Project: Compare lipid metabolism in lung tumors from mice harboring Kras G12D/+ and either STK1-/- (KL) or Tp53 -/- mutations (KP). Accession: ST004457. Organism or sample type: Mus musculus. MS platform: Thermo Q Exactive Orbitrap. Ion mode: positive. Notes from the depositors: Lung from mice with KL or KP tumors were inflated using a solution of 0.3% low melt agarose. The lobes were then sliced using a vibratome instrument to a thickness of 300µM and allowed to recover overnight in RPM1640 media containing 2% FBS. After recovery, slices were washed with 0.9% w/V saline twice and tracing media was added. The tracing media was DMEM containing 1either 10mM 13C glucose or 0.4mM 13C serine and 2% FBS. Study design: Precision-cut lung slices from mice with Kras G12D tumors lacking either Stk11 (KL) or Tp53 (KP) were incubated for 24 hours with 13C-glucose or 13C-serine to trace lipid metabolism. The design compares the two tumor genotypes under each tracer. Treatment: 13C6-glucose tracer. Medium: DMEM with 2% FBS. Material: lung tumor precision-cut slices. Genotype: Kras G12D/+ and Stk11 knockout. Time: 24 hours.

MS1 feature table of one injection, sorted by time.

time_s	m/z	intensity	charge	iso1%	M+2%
837	1079.945	1.3e6	-	-	-
838	928.833	9.8e6	-	-	-
838	670.610	4.9e6	1	59	16
838	691.597	4.1e6	-	-	-
838	660.669	3.5e6	1	58	103
838	852.684	2.9e6	1	53	-
838	939.851	2.7e6	-	-	-
838	936.841	2.5e6	-	-	-
838	800.654	1.6e6	1	44	-
838	893.731	1.5e6	1	85	-
838	933.832	1.4e6	-	-	-
838	930.760	1.3e6	-	-	-
838	933.769	1.2e6	-	-	-
838	729.637	1.1e6	-	-	-
838	788.543	1.1e6	1	56	-
838	776.653	4.5e6	1	50	23
838	916.833	2.8e6	-	-	-
838	876.646	2.3e6	1	71	-
838	941.858	1.8e6	1	51	-
838	714.603	1.6e6	1	67	-
838	953.827	1.4e6	-	-	-
838	869.734	1.4e6	-	-	-
838	693.542	1.2e6	-	-	-
839	688.587	1.2e7	1	47	15
839	834.679	4.4e6	1	58	22
839	840.699	4.1e6	-	-	-
839	910.821	2.4e6	1	72	-
839	671.561	2.4e6	1	46	-
839	914.793	1.6e6	1	65	32
839	822.754	1.4e6	-	-	-
839	684.649	1.3e6	-	-	-
839	858.791	1.3e6	1	62	-
839	979.848	1.0e6	-	-	-
839	935.839	2.4e6	-	-	-
839	728.633	1.9e6	-	-	-
839	902.781	1.7e6	-	-	-
839	717.613	1.4e6	1	68	-
839	934.787	1.1e6	-	-	-
840	794.687	8.5e6	1	48	14
840	800.707	6.8e6	1	56	37
840	918.694	6.8e6	1	68	28
840	632.634	3.0e6	1	42	21
840	937.843	2.8e6	-	-	-
840	917.836	2.1e6	-	-	-
840	667.598	2.1e6	1	36	-
840	940.856	1.5e6	-	-	-
840	705.577	1.3e6	1	55	104
840	804.721	1.1e6	1	72	-
840	651.532	9.4e6	1	42	10
840	632.560	3.5e6	1	34	-
840	921.705	1.9e6	1	63	47
840	520.509	1.3e6	-	-	-
841	773.653	8.7e6	1	51	12
841	611.539	5.6e6	1	50	12
841	806.728	1.5e6	-	-	-
841	667.506	1.2e6	-	-	-
841	932.830	1.2e6	-	-	-
841	802.669	4.8e6	1	59	-
842	631.603	1.0e7	1	51	12
842	660.628	1.5e6	1	41	-
842	626.572	1.1e6	-	-	-
842	681.618	5.3e6	1	51	10
843	830.718	1.3e6	-	-	-
844	826.738	3.4e6	-	-	-
844	841.785	2.7e6	1	62	-
844	591.534	1.0e6	-	-	-
844	843.792	3.1e6	1	50	92
845	831.752	1.2e7	1	53	90
845	837.773	5.2e6	1	43	52
845	836.770	4.2e6	-	-	-
845	829.745	1.0e7	1	59	-
845	827.739	7.2e6	1	60	-
845	825.732	5.5e6	-	-	-
845	853.655	3.2e6	1	53	24
845	847.806	2.3e6	1	54	69
845	683.583	1.3e6	-	-	-
845	838.631	1.0e6	1	82	-
846	840.786	1.7e6	-	-	-
846	895.697	1.5e6	-	-	-
846	1234.534	1.1e6	-	-	-
847	846.804	1.6e6	-	-	-
847	622.578	1.5e6	-	-	-
847	835.174	1.1e6	-	-	-
848	839.687	5.8e6	-	-	-
848	1656.407	1.3e6	1	98	50
849	636.628	1.8e6	1	63	-
849	1004.789	1.3e6	1	99	-
849	586.592	1.1e6	-	-	-
849	614.637	1.1e6	-	-	-
850	626.626	6.1e6	1	42	30
850	644.595	3.0e6	1	49	20
850	640.673	2.5e6	1	48	45
850	634.653	1.7e6	1	63	-
850	616.643	1.5e6	1	60	-
850	880.679	1.3e6	1	55	-
850	648.700	1.3e6	1	54	77
850	632.696	1.2e6	-	-	-
850	624.670	1.2e6	-	-	-
850	632.646	1.2e6	1	59	-
850	808.622	1.1e6	-	-	-
850	608.616	6.4e6	1	36	-
850	636.659	3.1e6	-	-	-
850	620.656	2.6e6	1	49	72
850	970.785	2.4e6	1	81	-
850	610.623	2.0e6	1	41	-
850	883.772	1.9e6	-	-	-
850	658.576	1.6e6	-	-	-
850	619.653	1.3e6	-	-	-
850	580.603	1.3e6	-	-	-
851	664.587	7.4e6	1	43	-
851	618.649	1.9e6	-	-	-
851	886.858	1.6e6	1	68	-
851	647.561	1.4e6	-	-	-
851	863.697	1.9e6	1	56	-
851	782.761	1.4e6	-	-	-
851	890.723	1.2e6	-	-	-
852	565.568	2.4e6	-	-	-
852	876.683	2.3e6	1	58	20
852	547.557	1.9e6	-	-	-
852	551.571	1.8e6	-	-	-
852	654.666	1.8e6	-	-	-
852	819.668	1.6e6	-	-	-
852	548.561	1.5e6	-	-	-
852	893.732	1.5e6	-	-	-
852	906.259	6.0e6	1	91	68
852	567.575	2.5e6	1	50	-
852	570.585	1.1e6	-	-	-
853	1270.236	1.9e6	1	91	49
853	1292.217	1.5e6	1	76	-
853	835.761	1.4e6	-	-	-
853	818.664	2.6e6	-	-	-
853	575.502	2.4e6	1	39	-
853	829.686	1.6e6	-	-	-
853	677.655	1.5e6	1	47	-
854	570.545	1.0e7	1	45	8
854	553.519	7.2e6	1	41	-
854	653.645	3.0e6	-	-	-
854	635.635	2.5e6	-	-	-
854	663.679	1.3e6	-	-	-
855	622.578	4.6e6	-	-	-
855	642.659	2.2e6	-	-	-
855	644.666	2.1e6	1	52	-
855	1554.385	2.1e6	1	47	-
855	640.651	1.5e6	1	46	-
855	638.645	1.4e6	-	-	-
855	1318.233	1.1e7	1	90	46
855	686.584	4.1e6	1	53	-
855	605.550	3.6e6	-	-	-
855	707.677	3.4e6	1	49	18
855	664.682	2.2e6	1	47	68
855	1532.397	1.2e6	-	-	-
856	612.608	5.2e6	1	54	17
856	662.676	2.6e6	-	-	-
856	1575.364	1.6e6	1	108	-
856	902.700	1.4e6	1	52	-
856	646.673	1.4e6	1	49	-
856	654.648	4.2e6	-	-	-
856	660.669	3.1e6	1	53	-
856	828.684	3.0e6	-	-	-
856	623.581	2.4e6	-	-	-
856	656.655	2.0e6	1	50	90
856	1553.382	1.5e6	-	-	-
856	668.696	1.2e6	-	-	-
856	637.642	1.0e6	-	-	-
857	820.734	5.3e6	1	56	-
857	803.636	3.1e6	-	-	-
857	848.693	1.8e6	-	-	-
857	943.748	1.3e6	-	-	-
857	838.794	1.1e6	-	-	-
858	1003.843	1.8e6	1	79	60
858	824.746	3.0e6	1	55	86
858	736.576	1.4e6	-	-	-
858	1577.372	1.4e6	-	-	-
858	1030.805	1.3e6	1	59	-
858	1315.204	1.1e6	-	-	-
858	761.590	1.1e6	-	-	-
859	908.807	8.9e6	1	59	-
859	802.632	5.9e6	-	-	-
859	814.713	3.3e6	-	-	-
859	847.689	3.2e6	-	-	-
859	629.622	2.6e6	-	-	-
859	822.739	2.5e6	-	-	-
859	627.616	2.3e6	1	60	-
859	600.555	1.9e6	1	33	-
859	779.735	1.7e6	1	62	-
859	604.618	1.6e6	-	-	-
859	641.663	1.5e6	1	38	76
859	836.787	1.3e6	1	44	-
859	625.609	1.3e6	-	-	-
859	828.760	1.2e6	-	-	-
859	626.613	1.2e6	-	-	-
859	639.655	1.2e6	-	-	-
859	596.591	4.5e6	1	29	-
859	594.585	4.3e6	1	51	-
859	592.578	3.2e6	-	-	-
859	622.537	2.6e6	1	46	-
859	773.715	2.6e6	-	-	-
859	593.581	2.5e6	-	-	-
859	932.806	2.4e6	1	66	-
859	590.571	2.3e6	-	-	-
859	608.633	2.2e6	1	30	73
859	772.712	2.2e6	-	-	-
859	591.575	1.5e6	-	-	-
859	606.626	1.5e6	1	61	-
859	588.565	1.4e6	-	-	-
859	612.645	1.1e6	-	-	-
859	783.749	1.0e6	1	64	77
860	852.684	4.8e6	1	58	-
860	943.715	3.7e6	-	-	-
860	598.598	2.3e6	1	38	-
860	619.527	2.1e6	1	46	-
860	1000.833	1.7e6	-	-	-
860	597.545	1.4e6	-	-	-
860	804.638	1.1e6	-	-	-
860	672.592	7.4e6	-	-	-
860	775.722	2.4e6	1	71	107
860	846.730	1.9e6	-	-	-
860	602.612	1.3e6	-	-	-
860	605.622	1.1e6	-	-	-
860	903.763	1.0e6	-	-	-
861	844.721	1.1e7	-	-	-
861	766.692	9.6e6	1	52	29
861	828.648	7.6e6	1	53	18
861	633.567	6.8e6	1	38	-
861	886.776	2.8e6	-	-	-
861	847.732	2.8e6	1	65	85
861	781.742	2.1e6	-	-	-
861	774.718	2.0e6	-	-	-
861	600.605	1.8e6	1	44	-
861	639.588	1.4e6	-	-	-
861	711.605	1.3e6	-	-	-
861	709.599	1.2e6	-	-	-
861	549.565	1.0e7	-	-	-
861	551.571	7.8e6	-	-	-
861	840.707	7.6e6	-	-	-
861	635.574	3.6e6	1	48	-
861	628.551	3.1e6	-	-	-
861	571.588	2.9e6	-	-	-
861	645.608	2.5e6	-	-	-
861	1225.139	2.4e6	-	-	-
861	593.491	2.2e6	-	-	-
861	647.615	2.1e6	-	-	-
861	578.581	1.7e6	-	-	-
861	556.587	1.3e6	-	-	-
861	560.601	1.3e6	-	-	-
862	565.568	7.1e6	-	-	-
862	584.601	6.3e6	1	55	-
862	586.608	4.6e6	-	-	-
862	566.572	4.4e6	-	-	-
862	546.554	3.8e6	-	-	-
862	580.588	3.7e6	-	-	-
862	561.555	2.5e6	-	-	-
862	1132.045	2.4e6	1	90	32
862	579.584	1.3e6	-	-	-
862	637.581	1.2e6	1	54	-
862	578.612	1.1e6	-	-	-
862	540.534	8.8e6	1	44	18
862	567.575	8.2e6	-	-	-
862	582.595	6.2e6	1	47	-
862	569.582	6.1e6	-	-	-
862	558.545	6.0e6	1	44	16
862	575.571	5.6e6	1	42	13
862	568.578	4.9e6	-	-	-
862	563.561	4.7e6	1	57	-
862	587.612	3.2e6	-	-	-
862	553.578	3.1e6	-	-	-
862	693.613	3.1e6	1	56	34
862	554.581	2.5e6	-	-	-
862	588.615	2.4e6	-	-	-
862	581.591	2.4e6	-	-	-
862	544.548	2.1e6	-	-	-
862	562.608	1.8e6	-	-	-
862	589.618	1.6e6	-	-	-
862	582.625	1.3e6	-	-	-
862	566.621	1.2e6	-	-	-
862	1316.207	1.2e6	-	-	-
862	601.658	1.1e6	-	-	-
863	547.558	8.6e6	1	54	-
863	550.568	6.0e6	-	-	-
863	545.551	6.0e6	-	-	-
863	845.725	5.2e6	-	-	-
863	552.575	4.7e6	-	-	-
863	570.585	3.7e6	-	-	-
863	606.618	3.5e6	1	46	-
863	543.544	3.4e6	-	-	-
863	878.700	2.9e6	1	57	-
863	636.639	2.6e6	-	-	-
863	1226.142	2.1e6	1	59	-
863	651.533	2.0e6	1	43	-
863	902.760	1.8e6	-	-	-
863	562.558	1.6e6	-	-	-
863	564.615	1.5e6	-	-	-
863	589.557	1.1e6	-	-	-
863	574.598	1.1e6	-	-	-
863	631.566	9.8e6	-	-	-
863	630.556	4.1e6	-	-	-
863	851.745	2.1e6	1	54	67
864	672.577	2.2e6	-	-	-
864	854.696	1.1e6	-	-	-
864	876.648	6.4e6	1	55	21
865	596.561	9.5e6	1	34	-
865	920.852	2.6e6	-	-	-
866	822.674	1.6e6	1	49	-
866	675.532	1.1e6	-	-	-
867	771.684	2.3e6	-	-	-
867	831.763	7.5e6	1	56	98
867	829.756	5.6e6	1	68	-
867	841.796	2.4e6	1	53	77
867	959.788	2.3e6	-	-	-
867	845.809	2.1e6	1	54	94
868	918.695	1.2e7	-	-	-
868	656.634	1.1e7	1	50	16
868	670.577	1.1e7	1	44	-
868	839.698	7.4e6	-	-	-
868	871.698	7.3e6	1	32	-
868	835.776	6.6e6	1	53	75
868	827.749	4.4e6	1	51	-
868	839.789	3.6e6	-	-	-
868	631.652	2.9e6	-	-	-
868	646.611	2.3e6	-	-	-
868	633.658	1.7e6	-	-	-
868	638.676	1.1e7	-	-	-
868	652.723	4.1e6	1	51	94
868	646.703	3.2e6	1	53	109
868	696.626	1.8e6	1	61	-
868	849.823	1.6e6	1	58	62
869	623.561	1.9e6	-	-	-
869	636.669	8.4e6	1	51	-
869	642.689	8.3e6	1	38	64
869	634.662	4.8e6	1	61	-
869	650.716	4.2e6	1	50	-
869	656.736	2.3e6	-	-	-
869	655.733	1.7e6	-	-	-
869	658.743	1.2e6	-	-	-
869	960.792	1.1e6	-	-	-
870	643.598	1.2e7	1	41	-
870	640.683	1.0e7	1	52	-
870	608.560	9.6e6	1	42	21
870	919.698	6.2e6	1	36	-
870	639.679	5.3e6	-	-	-
870	770.681	4.1e6	-	-	-
870	645.543	3.5e6	1	46	-
870	958.786	3.3e6	-	-	-
870	840.792	1.4e6	-	-	-
870	648.554	1.2e6	-	-	-
870	690.603	1.0e7	1	43	13
870	919.849	4.2e6	-	-	-
870	873.705	2.2e6	-	-	-
870	846.293	1.2e6	-	-	-
870	847.293	1.1e6	1	72	-
872	659.583	9.5e6	1	42	69
872	955.853	4.4e6	-	-	-
872	656.571	3.9e6	-	-	-
872	654.566	3.8e6	-	-	-
872	673.577	1.7e6	-	-	-
872	635.645	1.3e6	-	-	-
872	636.648	1.2e6	-	-	-
872	952.833	1.1e7	1	72	-
872	603.533	6.0e6	1	37	-
872	657.576	5.9e6	-	-	-
872	974.808	4.6e6	-	-	-
872	658.580	4.3e6	-	-	-
872	945.713	1.8e6	1	39	34
872	671.625	1.7e6	-	-	-
873	632.570	6.5e6	1	34	19
873	653.548	5.0e6	1	50	-
873	613.555	2.5e6	1	41	-
873	936.837	2.0e6	-	-	-
873	832.726	1.1e6	-	-	-
873	851.698	1.5e6	1	50	-
874	670.711	1.8e6	-	-	-
874	716.619	1.6e6	1	65	-
874	662.684	7.5e6	1	52	92
874	666.698	4.9e6	1	48	56
874	1300.283	1.1e6	1	82	60
875	672.626	7.2e6	1	57	21
875	828.648	5.2e6	1	54	16
875	944.711	2.9e6	-	-	-
875	1005.869	1.7e6	-	-	-
875	975.811	1.5e6	-	-	-
875	733.599	1.1e7	1	45	69
875	731.592	7.5e6	1	64	-
875	658.671	5.9e6	1	45	104
875	728.582	5.1e6	1	53	67
875	844.735	2.4e6	-	-	-
875	854.663	2.0e6	1	69	-
876	629.550	7.0e6	1	44	-
876	651.533	1.7e6	1	46	-
877	640.642	1.2e6	-	-	-
877	947.880	1.1e6	-	-	-
877	655.566	6.7e6	-	-	-
877	846.737	3.3e6	-	-	-
877	677.548	2.7e6	1	55	-
877	658.610	2.2e6	1	55	36
877	883.825	2.1e6	-	-	-
877	980.845	1.5e6	-	-	-
877	977.757	1.3e6	-	-	-
878	954.849	6.1e6	-	-	-
878	956.856	1.6e6	-	-	-
878	916.677	1.3e6	1	63	-
